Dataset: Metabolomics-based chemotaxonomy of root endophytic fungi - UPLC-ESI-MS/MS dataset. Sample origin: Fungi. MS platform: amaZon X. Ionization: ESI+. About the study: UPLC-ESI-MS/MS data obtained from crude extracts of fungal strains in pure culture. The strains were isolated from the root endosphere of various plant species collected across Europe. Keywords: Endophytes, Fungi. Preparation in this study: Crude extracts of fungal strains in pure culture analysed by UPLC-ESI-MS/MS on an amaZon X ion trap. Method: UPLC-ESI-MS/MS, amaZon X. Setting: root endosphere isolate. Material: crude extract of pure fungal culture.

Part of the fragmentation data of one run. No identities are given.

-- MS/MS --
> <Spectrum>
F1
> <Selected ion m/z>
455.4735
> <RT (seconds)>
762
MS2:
199.844(39)
236.209(32)
252.990(34)
270.062(36)
299.024(36)
313.200(58)
319.991(47)
325.143(33)
332.084(30)
365.082(37)
367.174(33)
368.127(31)
376.950(47)
387.115(27)
394.907(47)
410.884(60)
412.886(61)
414.179(45)
420.137(35)
421.125(74)
423.165(100)
426.961(29)
432.931(37)
433.326(29)
433.960(30)
435.819(65)
437.188(66)
438.159(59)

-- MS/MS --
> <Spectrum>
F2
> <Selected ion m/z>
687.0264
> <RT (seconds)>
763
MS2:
268.829(8)
346.147(7)
354.945(57)
355.861(10)
356.952(8)
357.897(5)
358.882(5)
359.766(4)
360.793(6)
361.330(4)
428.835(100)
429.860(62)
430.856(29)
431.899(6)
515.119(5)
585.218(6)
649.391(4)
666.246(6)
667.303(11)
668.286(6)
668.557(4)
669.393(10)

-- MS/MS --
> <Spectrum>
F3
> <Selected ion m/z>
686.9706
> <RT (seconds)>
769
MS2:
354.931(35)
355.918(10)
356.908(7)
358.780(6)
428.850(100)
429.885(32)
430.839(21)
667.411(5)
684.370(8)

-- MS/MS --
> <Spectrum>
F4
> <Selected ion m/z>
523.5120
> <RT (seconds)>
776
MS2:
365.123(19)
366.209(6)
403.104(17)
404.076(5)
463.139(100)
464.150(24)

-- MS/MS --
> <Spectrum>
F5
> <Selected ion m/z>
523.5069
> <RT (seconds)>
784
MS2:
162.904(8)
180.991(6)
188.955(8)
230.948(15)
251.170(7)
263.147(6)
266.087(8)
270.140(6)
284.177(15)
315.037(35)
315.902(6)
339.027(16)
365.122(20)
366.065(6)
377.104(6)
403.049(8)
429.079(6)
436.093(8)
443.272(7)
463.127(100)
464.106(16)
477.141(9)
479.167(7)
480.035(8)
480.990(6)
505.207(19)
506.195(10)
507.225(10)

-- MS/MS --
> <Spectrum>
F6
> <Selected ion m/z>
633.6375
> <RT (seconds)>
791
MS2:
377.111(7)
499.068(5)
601.188(100)
602.220(41)
603.196(8)
613.049(4)
614.383(6)
615.496(6)
631.411(10)

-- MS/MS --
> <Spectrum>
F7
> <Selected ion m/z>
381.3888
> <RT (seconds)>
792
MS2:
133.053(48)
184.021(29)
199.022(100)
240.116(32)
252.021(37)
337.115(55)
345.960(41)
361.114(18)
364.085(62)

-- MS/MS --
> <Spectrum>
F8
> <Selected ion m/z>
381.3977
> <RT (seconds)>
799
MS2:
123.021(13)
191.083(21)
195.017(69)
195.960(20)
216.147(27)
236.933(17)
241.022(17)
253.241(92)
253.865(77)
254.896(22)
261.053(100)
280.201(36)
285.022(32)
295.022(54)
322.866(68)
323.090(62)
334.303(37)
343.053(45)
350.173(6)
361.147(52)
363.062(99)
364.271(18)
365.304(84)

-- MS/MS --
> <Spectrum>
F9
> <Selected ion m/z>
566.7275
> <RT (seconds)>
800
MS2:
267.207(7)
283.194(6)
311.165(7)
312.283(5)
341.186(70)
342.163(16)
385.671(10)
386.059(5)
387.081(100)
388.096(29)
415.081(5)
489.043(4)
507.220(6)
509.102(4)
546.402(6)
547.262(9)
549.216(9)

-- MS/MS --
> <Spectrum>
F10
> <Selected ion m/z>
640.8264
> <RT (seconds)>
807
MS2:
228.843(10)
283.120(100)
283.348(15)
284.091(32)
284.257(8)
311.166(14)
431.160(9)
431.803(11)
460.110(8)
464.210(9)
469.179(13)
495.141(12)
513.136(9)
519.118(9)
574.304(13)
579.229(13)
583.478(11)
593.086(17)
594.104(9)
595.063(10)
603.405(8)
607.357(18)
608.252(10)
620.484(15)
621.421(36)
621.959(8)
622.278(29)
622.548(18)

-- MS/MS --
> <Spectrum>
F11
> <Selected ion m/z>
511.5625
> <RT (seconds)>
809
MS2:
246.930(20)
252.959(17)
256.044(31)
274.121(20)
283.003(100)
284.134(19)
327.012(57)
337.060(18)
340.959(21)
377.149(62)
392.965(17)
406.025(17)
434.976(47)
436.788(22)
437.080(18)
437.955(29)
453.197(38)
455.138(16)
462.008(28)
466.101(17)
467.022(17)
474.186(17)
479.106(16)
479.297(18)
486.241(20)
491.220(25)
493.235(29)
495.291(49)

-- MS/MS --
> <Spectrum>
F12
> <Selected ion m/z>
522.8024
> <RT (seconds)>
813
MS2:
270.235(90)
271.145(19)
298.227(100)
299.226(19)

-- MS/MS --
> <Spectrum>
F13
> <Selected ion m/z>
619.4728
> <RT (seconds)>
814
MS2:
269.039(15)
285.036(13)
309.152(100)
310.185(29)
377.060(10)
412.112(11)
427.088(10)
445.083(18)
449.015(11)
459.178(11)
479.260(11)
485.167(17)
487.206(21)
489.081(10)
491.155(13)
508.018(10)
529.298(10)
559.336(11)
573.286(17)
574.204(12)
575.452(13)
585.253(14)
589.354(11)
599.397(31)
600.331(19)
601.401(36)
603.187(12)
617.466(12)

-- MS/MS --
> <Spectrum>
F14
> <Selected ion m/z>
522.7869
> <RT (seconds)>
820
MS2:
270.242(78)
271.207(17)
284.098(16)
298.255(84)
299.300(29)
311.199(69)
312.125(22)
381.211(9)
385.065(12)
423.024(14)
440.941(17)
459.230(8)
460.346(14)
461.179(10)
463.044(11)
475.198(9)
477.134(8)
478.952(10)
479.885(8)
481.910(59)
484.166(8)
498.946(9)
500.683(10)
500.938(10)
503.248(25)
504.325(17)
505.241(100)
506.272(26)

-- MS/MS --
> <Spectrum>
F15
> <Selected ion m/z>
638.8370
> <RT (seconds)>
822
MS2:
283.154(82)
284.206(11)
311.162(100)
312.186(17)
619.350(5)
628.837(5)

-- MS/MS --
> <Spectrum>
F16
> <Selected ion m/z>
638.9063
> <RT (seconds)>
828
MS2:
220.989(14)
260.967(37)
283.110(61)
284.221(15)
311.194(100)
330.995(12)
333.060(25)
340.264(20)
358.010(23)
377.020(19)
457.031(17)
491.278(13)
505.713(14)
521.254(21)
535.287(14)
571.389(12)
573.509(20)
575.465(14)
579.446(21)
590.863(19)
604.510(15)
607.339(15)
618.793(15)
619.495(25)
621.485(20)
628.570(19)
628.790(44)
629.339(42)

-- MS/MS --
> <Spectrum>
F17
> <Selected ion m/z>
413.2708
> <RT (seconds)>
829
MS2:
131.115(33)
170.907(32)
188.947(70)
191.896(19)
195.085(28)
200.147(31)
259.147(54)
286.013(53)
287.023(41)
299.990(22)
301.031(92)
302.068(43)
309.178(31)
312.165(61)
323.116(26)
352.147(26)
364.303(33)
366.870(26)
367.164(47)
368.084(32)
383.017(52)
383.161(35)
393.012(100)
393.233(44)
394.071(67)
395.127(23)
396.949(18)
410.459(73)

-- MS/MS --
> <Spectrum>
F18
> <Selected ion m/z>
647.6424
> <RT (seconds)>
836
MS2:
209.116(15)
249.022(16)
294.929(15)
335.163(30)
373.147(18)
389.056(79)
390.021(14)
392.922(22)
418.998(63)
419.943(18)
420.999(19)
475.222(29)
513.082(100)
513.324(28)
514.218(27)
543.304(25)
564.304(21)
587.327(25)
601.321(18)
614.372(20)
615.396(15)
627.424(30)
628.160(16)
629.098(33)
629.330(89)
630.310(23)
630.505(32)
645.301(29)

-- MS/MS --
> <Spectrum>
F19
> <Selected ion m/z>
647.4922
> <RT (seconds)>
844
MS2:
346.897(15)
370.962(13)
391.131(19)
419.042(16)
441.097(43)
445.123(17)
463.112(100)
464.151(23)
475.181(14)
487.263(19)
489.148(36)
493.116(13)
513.229(28)
518.996(23)
519.202(24)
527.204(16)
559.196(40)
560.224(29)
573.221(15)
587.287(14)
599.356(17)
601.280(15)
604.344(18)
615.203(14)
625.589(17)
628.342(13)
629.247(20)
645.350(86)

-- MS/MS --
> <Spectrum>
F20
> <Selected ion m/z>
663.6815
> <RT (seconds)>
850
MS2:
337.982(7)
380.036(8)
405.021(20)
405.938(7)
419.019(10)
439.928(16)
452.836(9)
469.209(8)
489.209(48)
495.097(41)
496.128(25)
503.126(9)
551.256(65)
552.275(23)
589.459(11)
595.349(8)
599.343(7)
601.514(10)
607.286(100)
607.447(20)
608.322(30)
615.239(8)
617.256(15)
629.245(39)
630.318(9)
633.455(7)
643.403(11)
643.572(17)

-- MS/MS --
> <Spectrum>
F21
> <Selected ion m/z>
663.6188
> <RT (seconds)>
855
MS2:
302.906(31)
348.968(7)
381.025(10)
389.054(10)
405.030(21)
407.028(7)
475.243(7)
481.133(18)
489.164(45)
490.230(10)
491.116(13)
495.159(34)
496.201(34)
497.084(7)
516.178(8)
523.406(8)
547.366(7)
551.212(100)
552.149(24)
561.279(8)
583.273(7)
600.581(11)
603.366(8)
607.272(82)
608.275(40)
643.400(13)
644.356(12)
661.388(24)

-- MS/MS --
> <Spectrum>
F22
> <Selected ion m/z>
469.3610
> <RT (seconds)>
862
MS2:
140.114(7)
209.959(12)
210.991(9)
242.795(7)
254.929(19)
268.084(13)
270.048(28)
282.998(85)
285.047(13)
296.896(8)
327.178(17)
333.990(7)
338.928(7)
354.834(9)
361.178(10)
388.078(13)
399.053(7)
403.714(23)
423.074(17)
425.148(8)
449.181(7)
450.087(22)
450.704(36)
451.189(100)
452.182(72)
452.925(15)
453.219(7)
458.373(14)

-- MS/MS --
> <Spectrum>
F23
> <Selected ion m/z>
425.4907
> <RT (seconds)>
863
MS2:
187.085(8)
196.991(8)
226.259(18)
238.946(35)
241.145(10)
244.188(16)
254.084(15)
256.053(14)
257.053(13)
268.953(11)
275.010(21)
282.178(17)
292.922(22)
300.977(11)
323.119(7)
340.980(12)
342.022(10)
351.117(11)
368.209(8)
376.182(9)
379.178(12)
380.959(13)
403.490(9)
405.190(35)
406.857(71)
407.126(100)
408.105(28)
408.729(28)

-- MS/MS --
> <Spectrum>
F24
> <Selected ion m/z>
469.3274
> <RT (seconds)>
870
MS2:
137.101(38)
174.927(25)
191.051(20)
230.251(15)
231.220(17)
283.025(100)
283.841(26)
284.092(27)
285.178(15)
286.065(20)
324.272(20)
350.928(15)
355.147(20)
387.272(16)
398.076(17)
406.866(22)
407.059(18)
425.158(17)
427.245(16)
439.368(34)
449.084(17)
449.309(17)
450.830(21)
451.174(86)
452.072(48)
453.147(14)
454.085(20)
467.210(17)

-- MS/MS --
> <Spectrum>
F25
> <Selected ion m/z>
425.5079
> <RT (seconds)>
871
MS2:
147.084(23)
188.926(12)
194.209(18)
195.022(41)
214.115(11)
215.146(10)
226.178(14)
239.043(100)
240.022(17)
265.084(13)
284.147(63)
300.897(40)
333.085(11)
340.084(10)
341.959(18)
363.677(12)
364.868(11)
377.116(19)
384.960(18)
389.148(10)
393.053(25)
401.678(10)
405.178(16)
406.837(65)
407.059(98)
407.232(90)
407.733(27)
408.141(71)

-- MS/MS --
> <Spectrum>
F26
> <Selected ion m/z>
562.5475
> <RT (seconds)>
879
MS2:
181.179(7)
205.079(11)
245.148(8)
257.092(14)
289.086(8)
336.174(8)
377.180(8)
405.020(12)
408.088(15)
409.238(7)
416.975(11)
417.247(11)
419.053(10)
475.098(100)
475.712(13)
476.016(10)
494.175(15)
505.494(9)
516.272(7)
516.858(11)
517.038(10)
517.438(11)
531.312(26)
542.064(10)
543.097(11)
544.256(18)
545.258(25)
553.491(8)

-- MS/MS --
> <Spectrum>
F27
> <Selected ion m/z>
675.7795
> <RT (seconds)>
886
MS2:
226.972(7)
255.022(5)
255.928(6)
284.970(4)
293.116(4)
334.980(5)
378.119(5)
388.994(63)
390.027(12)
396.101(4)
418.952(41)
419.986(7)
505.093(5)
527.616(5)
529.425(5)
540.209(6)
541.254(100)
542.279(23)
546.459(7)
608.282(4)
629.334(4)
651.022(7)
655.256(5)
656.331(7)
657.387(37)
658.459(11)

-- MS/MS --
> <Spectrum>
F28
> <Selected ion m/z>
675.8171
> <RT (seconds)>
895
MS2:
262.992(11)
284.946(6)
419.004(74)
420.004(14)
474.897(4)
541.255(100)
542.218(23)
654.982(12)
655.408(53)
656.120(14)
656.412(28)
657.327(10)

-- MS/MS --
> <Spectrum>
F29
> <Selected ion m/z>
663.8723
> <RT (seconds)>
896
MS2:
495.193(33)
496.140(17)
551.285(94)
552.243(33)
607.310(100)
608.290(25)

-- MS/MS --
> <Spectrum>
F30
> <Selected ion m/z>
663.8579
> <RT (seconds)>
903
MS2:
495.164(32)
496.144(22)
551.261(93)
552.252(33)
607.326(100)
608.296(27)

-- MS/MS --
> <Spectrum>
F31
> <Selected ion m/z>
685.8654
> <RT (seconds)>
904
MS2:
268.801(11)
429.145(15)
434.210(14)
666.392(100)
679.303(19)

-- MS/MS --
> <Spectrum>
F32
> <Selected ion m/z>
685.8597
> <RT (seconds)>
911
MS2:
312.178(45)
336.928(20)
339.115(21)
347.084(17)
375.839(55)
397.177(14)
425.651(100)
430.082(11)
431.084(20)
475.927(18)
486.147(22)
553.178(45)
583.146(8)
597.209(31)
645.240(15)
657.397(46)
665.460(18)
667.304(30)
681.303(22)

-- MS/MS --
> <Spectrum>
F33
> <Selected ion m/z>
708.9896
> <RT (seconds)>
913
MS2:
551.248(4)
607.342(35)
608.331(22)
663.420(100)
664.334(36)

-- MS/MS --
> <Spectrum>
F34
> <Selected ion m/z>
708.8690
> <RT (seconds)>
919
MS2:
552.303(5)
607.357(40)
608.340(19)
663.409(100)
664.374(34)

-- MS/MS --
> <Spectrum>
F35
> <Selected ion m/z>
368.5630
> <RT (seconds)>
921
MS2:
130.116(94)
131.029(6)
312.185(100)
313.158(14)

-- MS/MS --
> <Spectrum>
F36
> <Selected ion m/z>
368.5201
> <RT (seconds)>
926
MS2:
105.022(6)
130.118(100)
160.866(5)
180.115(6)
187.022(17)
188.928(5)
256.139(18)
312.156(100)
313.153(22)
320.115(9)
327.022(7)
351.146(4)

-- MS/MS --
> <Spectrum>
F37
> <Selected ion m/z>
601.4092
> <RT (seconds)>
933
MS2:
174.993(10)
187.209(8)
281.179(5)
316.953(10)
326.919(6)
348.993(100)
350.079(27)
384.960(7)
404.960(6)
414.709(6)
415.022(28)
416.054(8)
459.187(26)
460.128(10)
473.190(10)
520.147(6)
538.178(8)
545.271(16)
553.467(13)
555.421(5)
557.178(6)
567.742(9)
570.322(8)
581.223(8)
582.380(12)
583.350(21)
585.048(7)
599.420(32)

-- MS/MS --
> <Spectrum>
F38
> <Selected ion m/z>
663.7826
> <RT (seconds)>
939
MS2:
495.166(25)
496.124(12)
551.228(82)
552.242(23)
607.315(100)
608.300(25)

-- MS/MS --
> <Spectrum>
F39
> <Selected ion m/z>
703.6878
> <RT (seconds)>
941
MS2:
285.036(6)
388.993(70)
389.956(13)
419.059(57)
420.028(16)
529.182(11)
530.318(18)
547.281(7)
548.012(12)
548.306(19)
549.368(10)
549.811(8)
569.317(95)
570.254(29)
673.385(23)
674.346(6)
681.795(11)
682.383(100)
683.048(25)
683.377(66)
684.426(14)
685.442(50)
686.490(19)
696.892(6)
697.381(6)
698.410(9)
698.974(8)
701.488(13)

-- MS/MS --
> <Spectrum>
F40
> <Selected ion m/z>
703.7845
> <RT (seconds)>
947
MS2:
345.907(24)
352.803(14)
355.780(24)
389.076(27)
414.968(13)
419.006(53)
423.149(14)
428.871(18)
444.880(13)
447.025(17)
503.194(15)
504.148(13)
518.366(13)
529.147(14)
549.353(41)
569.211(46)
569.426(15)
570.242(16)
576.303(13)
653.367(14)
665.554(15)
671.446(17)
682.746(21)
683.366(14)
684.479(45)
685.446(100)
686.312(27)
701.490(54)

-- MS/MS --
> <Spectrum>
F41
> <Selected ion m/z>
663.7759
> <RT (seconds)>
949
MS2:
495.135(32)
496.158(17)
551.240(85)
552.214(34)
607.310(100)
608.303(29)

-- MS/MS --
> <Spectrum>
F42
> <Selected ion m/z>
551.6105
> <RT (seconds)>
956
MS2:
199.090(20)
242.991(27)
256.272(20)
258.991(17)
287.065(25)
298.198(100)
306.929(26)
316.991(22)
326.147(23)
349.959(16)
403.991(36)
413.116(22)
417.656(17)
425.104(35)
436.459(25)
479.023(20)
493.178(33)
494.917(69)
495.198(19)
504.303(15)
506.273(15)
507.366(20)
509.303(20)
518.397(16)
532.203(23)
533.078(23)
533.304(34)
534.209(35)

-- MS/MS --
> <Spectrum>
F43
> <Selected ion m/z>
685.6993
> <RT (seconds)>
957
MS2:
339.022(17)
355.150(16)
360.834(21)
374.772(26)
405.022(21)
410.053(18)
413.244(18)
428.793(100)
429.890(34)
533.264(23)
547.223(25)
562.310(17)
563.256(19)
570.207(22)
597.289(18)
598.068(15)
617.411(26)
621.181(26)
650.178(19)
651.412(49)
652.367(16)
656.316(15)
665.365(61)
668.289(22)
668.430(15)
669.304(19)
683.438(34)
683.678(21)

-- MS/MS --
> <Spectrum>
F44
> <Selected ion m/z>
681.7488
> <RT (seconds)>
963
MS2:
199.159(7)
228.897(12)
236.041(9)
250.959(17)
258.991(28)
267.170(8)
277.010(11)
278.949(29)
280.024(9)
396.273(6)
410.926(8)
411.125(11)
412.060(14)
418.939(14)
543.229(100)
544.301(19)
545.260(74)
560.533(8)
561.204(96)
562.287(31)
566.178(8)
570.272(7)
597.278(10)
624.292(7)
663.219(48)
663.448(26)
664.088(7)
664.461(38)

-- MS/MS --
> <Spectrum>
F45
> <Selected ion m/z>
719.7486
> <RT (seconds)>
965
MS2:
371.053(20)
417.116(37)
424.022(27)
435.104(71)
437.084(34)
497.111(25)
498.335(16)
501.084(28)
519.023(37)
532.897(13)
539.679(78)
571.584(13)
594.365(14)
607.334(14)
622.490(22)
671.147(22)
671.415(93)
672.023(19)
672.243(91)
672.412(69)
672.873(34)
673.249(100)
674.577(57)
675.209(24)
677.398(16)
689.272(15)
699.963(25)
714.553(33)

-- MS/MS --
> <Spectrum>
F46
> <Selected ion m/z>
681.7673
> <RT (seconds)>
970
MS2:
199.053(19)
251.113(61)
265.240(21)
278.959(23)
289.899(36)
291.142(55)
301.178(45)
393.008(27)
411.178(25)
511.399(19)
529.272(32)
543.260(74)
545.372(63)
546.363(60)
555.711(32)
561.189(39)
575.303(37)
597.230(32)
607.213(26)
619.405(46)
635.303(27)
662.295(27)
662.497(45)
663.393(100)
664.334(25)
664.928(22)
672.085(25)
679.640(35)

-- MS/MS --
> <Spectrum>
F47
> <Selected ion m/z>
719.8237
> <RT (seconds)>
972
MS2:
367.179(44)
435.050(16)
445.241(17)
462.271(47)
476.897(22)
492.277(12)
503.193(31)
505.116(13)
509.992(20)
525.147(27)
531.244(14)
560.429(20)
582.303(19)
591.429(17)
605.928(28)
611.209(18)
641.273(15)
646.397(12)
663.303(23)
672.365(43)
673.338(100)
674.306(37)
679.241(32)
679.501(22)
697.335(16)
699.642(19)
703.443(31)
717.604(25)

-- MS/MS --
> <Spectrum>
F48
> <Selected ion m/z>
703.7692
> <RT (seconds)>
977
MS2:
256.991(8)
262.803(9)
284.949(7)
298.310(8)
363.959(7)
375.022(8)
390.834(8)
403.984(12)
418.996(35)
419.978(13)
429.014(40)
430.021(15)
449.059(8)
460.044(10)
489.272(9)
503.111(22)
515.619(8)
569.309(100)
570.329(13)
571.208(8)
627.303(13)
655.485(9)
665.366(13)
677.459(7)
683.683(13)
685.422(10)
686.558(10)
701.471(36)

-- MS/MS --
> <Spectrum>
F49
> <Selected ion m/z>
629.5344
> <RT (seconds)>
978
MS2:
177.090(16)
281.087(23)
301.178(12)
308.933(17)
317.133(17)
354.862(26)
370.803(17)
371.211(19)
373.192(19)
377.147(13)
394.074(15)
415.005(100)
437.209(12)
444.924(40)
461.084(17)
470.178(12)
487.242(16)
502.834(12)
511.214(13)
511.395(15)
523.334(14)
583.099(16)
584.117(19)
593.272(15)
598.053(14)
611.318(20)
611.553(14)
612.303(45)

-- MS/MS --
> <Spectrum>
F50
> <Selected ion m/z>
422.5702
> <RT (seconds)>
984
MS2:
134.044(10)
148.101(8)
322.163(9)
336.131(100)
337.157(35)
350.116(13)
351.046(5)

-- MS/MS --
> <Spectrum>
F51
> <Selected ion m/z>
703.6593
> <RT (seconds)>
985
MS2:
268.834(29)
280.960(27)
308.087(26)
308.242(33)
397.773(23)
414.928(27)
418.982(92)
428.707(24)
435.194(64)
438.022(31)
444.459(27)
447.021(43)
459.134(52)
503.099(77)
529.176(42)
569.212(24)
569.361(22)
570.304(24)
601.647(29)
619.365(37)
643.344(100)
652.366(48)
657.650(22)
667.593(25)
669.212(25)
684.594(40)
686.498(28)
701.398(100)
